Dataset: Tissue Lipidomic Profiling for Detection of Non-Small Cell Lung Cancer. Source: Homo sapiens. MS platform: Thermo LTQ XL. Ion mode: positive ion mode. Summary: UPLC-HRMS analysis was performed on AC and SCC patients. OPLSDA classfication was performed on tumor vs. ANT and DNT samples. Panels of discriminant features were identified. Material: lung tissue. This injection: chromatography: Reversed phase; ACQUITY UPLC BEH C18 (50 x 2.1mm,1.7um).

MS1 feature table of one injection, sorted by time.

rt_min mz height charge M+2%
9.87 810.659 1.5e6 - -
9.87 442.400 9.8e5 - -
9.87 236.149 7.0e5 - -
9.87 352.321 6.4e5 - -
9.87 336.326 6.4e5 - -
9.89 723.511 8.2e5 - -
9.89 760.656 8.0e5 - -
9.89 269.211 7.6e5 - -
9.89 172.206 7.5e5 - -
9.89 298.274 6.8e5 - -
9.89 343.296 6.2e5 - -
9.89 130.086 5.2e5 - -
9.91 780.549 9.5e5 - -
9.91 839.565 7.4e5 - -
9.91 905.594 7.3e5 - -
9.91 646.612 6.9e5 - -
9.93 313.273 4.7e6 1 -
9.93 678.541 2.8e6 - -
9.93 365.105 1.9e6 - -
9.93 821.672 1.3e6 - -
9.93 593.514 1.0e6 - -
9.93 560.501 9.4e5 - -
9.93 715.546 7.1e5 - -
9.93 782.646 6.3e5 - -
9.93 620.597 6.1e5 - -
9.93 312.362 5.5e5 - -
9.93 398.233 4.7e5 - -
9.95 721.558 5.1e6 - -
9.95 575.503 4.0e6 1 -
9.95 337.273 3.5e6 - -
9.95 788.660 2.7e6 - -
9.95 995.680 2.6e6 1 -
9.95 406.329 2.6e6 - -
9.95 874.667 2.4e6 1 -
9.95 774.564 1.8e6 1 -
9.95 721.507 1.8e6 1 -
9.95 665.510 8.1e5 - -
9.95 631.563 7.4e5 - -
9.95 184.069 6.6e5 - -
9.95 522.598 4.6e5 - -
9.97 804.581 4.2e6 1 -
9.97 631.469 4.1e6 1 16
9.97 122.081 3.2e6 - -
9.97 601.519 2.1e6 1 -
9.97 1132.770 1.5e6 1 -
9.97 657.486 1.3e6 1 -
9.97 274.092 9.3e5 - -
9.97 124.087 8.8e5 - -
9.97 226.180 8.6e5 - -
9.97 1154.750 7.8e5 - -
9.97 767.542 7.3e5 - -
9.97 340.348 7.0e5 - -
9.97 831.594 6.2e5 - -
9.97 651.567 6.0e5 - -
9.97 600.520 5.7e5 - -
9.99 596.597 7.2e6 1 -
9.99 747.636 1.9e6 - -
9.99 860.613 8.1e5 - -
9.99 665.583 6.1e5 - -
10.01 641.511 2.5e6 1 -
10.01 810.636 1.2e6 - -
10.01 679.545 1.2e6 - -
10.01 215.164 6.1e5 - -
10.01 836.543 5.2e5 - -
10.03 822.599 9.7e5 - -
10.03 772.525 8.5e5 - -
10.03 619.529 8.5e5 - -
10.03 844.653 7.7e5 - -
10.03 270.315 7.4e5 - -
10.03 276.134 6.0e5 - -
10.05 807.633 2.3e6 1 -
10.05 587.540 1.4e6 - -
10.07 196.410 4.4e5 - -
10.09 588.532 2.0e6 1 -
10.09 865.579 9.4e5 - -
10.09 130.159 9.0e5 - -
10.09 190.898 7.9e5 - -
10.09 251.185 5.4e5 - -
10.11 800.556 1.8e6 1 -
10.11 894.620 5.9e5 - -
10.13 190.647 1.6e6 - -
10.13 763.177 9.0e5 - -
10.13 391.284 5.9e5 - -
10.13 261.242 5.9e5 - -
10.13 128.071 5.7e5 - -
10.13 119.107 5.1e5 - -
10.15 102.092 4.6e6 - -
10.15 731.573 2.0e6 - -
10.17 706.566 1.1e6 - -
10.17 762.024 9.4e5 - -
10.17 151.061 8.7e5 - -
10.17 478.293 7.2e5 - -
10.18 820.653 2.4e6 1 -
10.18 190.157 5.2e5 - -
10.20 781.621 3.7e6 1 -
10.20 763.531 1.8e6 - -
10.20 189.907 1.0e6 - -
10.22 264.268 7.4e5 - -
10.24 185.077 1.8e6 - -
10.24 388.393 8.0e5 - -
10.24 551.503 7.8e5 - -
10.24 866.653 7.7e5 - -
10.24 657.233 7.5e5 - -
10.26 818.679 1.4e6 - -
10.28 214.180 7.6e5 - -
10.28 604.538 6.1e5 - -
10.30 792.625 4.7e6 1 -
10.30 788.675 4.0e6 1 -
10.30 354.336 6.4e5 - -
10.32 226.120 1.1e6 - -
10.34 817.678 2.0e6 - -
10.34 197.151 2.0e6 - -
10.34 119.107 7.8e5 - -
10.36 847.674 1.7e6 - -
10.36 789.222 1.1e6 - -
10.36 630.618 1.0e6 - -
10.36 655.564 8.2e5 - -
10.38 197.402 1.1e6 - -
10.38 918.687 8.5e5 - -
10.38 274.092 7.2e5 - -
10.40 202.914 1.6e6 - -
10.40 298.274 9.7e5 - -
10.42 810.681 1.1e6 - -
10.42 203.165 8.4e5 - -
10.42 261.242 6.9e5 - -
10.44 793.628 4.8e5 - -
10.46 593.570 3.3e6 - -
10.46 628.600 7.1e5 - -
10.46 717.590 6.8e5 - -
10.46 196.410 5.3e5 - -
10.48 788.009 1.2e6 - -
10.48 811.034 9.1e5 - -
10.48 184.069 5.3e5 - -
10.50 970.718 6.3e6 1 24
10.50 618.582 5.4e6 - -
10.50 754.618 1.6e6 1 -
10.50 800.645 1.4e6 - -
10.50 601.519 9.1e5 - -
10.50 652.551 9.0e5 - -
10.50 341.305 7.6e5 - -
10.50 849.657 7.2e5 - -
10.50 823.604 6.9e5 - -
10.51 574.555 4.2e6 1 -
10.51 846.670 3.0e6 - -
10.51 600.571 2.3e6 1 -
10.53 788.022 6.9e5 - -
10.53 312.192 6.6e5 - -
10.53 312.362 5.9e5 - -
10.53 551.503 5.4e5 - -
10.55 952.706 8.3e5 - -
10.55 578.522 7.3e5 - -
10.55 779.657 6.6e5 - -
10.55 749.617 6.4e5 - -
10.57 102.092 4.5e6 - -
10.57 597.600 7.9e5 - -
10.57 799.599 6.5e5 - -
10.59 592.566 7.1e6 - -
10.59 619.585 2.2e6 1 -
10.61 103.112 4.9e6 - -
10.61 807.632 2.7e6 1 -
10.61 619.529 1.1e6 - -
10.61 622.613 1.0e6 - -
10.61 783.635 6.3e5 - -
10.61 657.233 5.4e5 - -
10.61 170.117 5.0e5 - -
10.63 817.640 2.1e6 - -
10.63 806.649 1.9e6 - -
10.63 762.527 1.3e6 - -
10.63 604.602 7.8e5 - -
10.63 865.581 6.4e5 - -
10.65 826.570 1.9e6 - -
10.65 890.662 1.9e6 1 -
10.65 849.623 1.0e6 - -
10.65 830.592 9.8e5 - -
10.65 789.226 7.5e5 - -
10.65 843.593 7.3e5 - -
10.65 226.120 6.9e5 - -
10.65 116.071 5.8e5 - -
10.65 251.200 4.7e5 - -
10.67 835.656 1.5e6 1 -
10.67 810.635 1.1e6 - -
10.67 635.543 8.8e5 - -
10.67 388.393 6.2e5 - -
10.69 780.631 1.1e6 - -
10.69 793.628 6.4e5 - -
10.71 626.587 5.0e6 1 -
10.71 793.564 1.1e6 - -
10.71 628.538 1.1e6 - -
10.71 137.046 8.6e5 - -
10.71 835.602 8.5e5 - -
10.71 850.628 6.3e5 - -
10.71 604.538 6.3e5 - -
10.73 825.656 4.8e6 1 -
10.73 850.666 2.6e6 1 -
10.73 828.666 8.2e5 - -
10.73 812.736 7.3e5 - -
10.73 118.065 6.7e5 - -
10.73 775.633 6.3e5 - -
10.73 264.268 5.7e5 - -
10.75 840.646 8.0e6 1 -
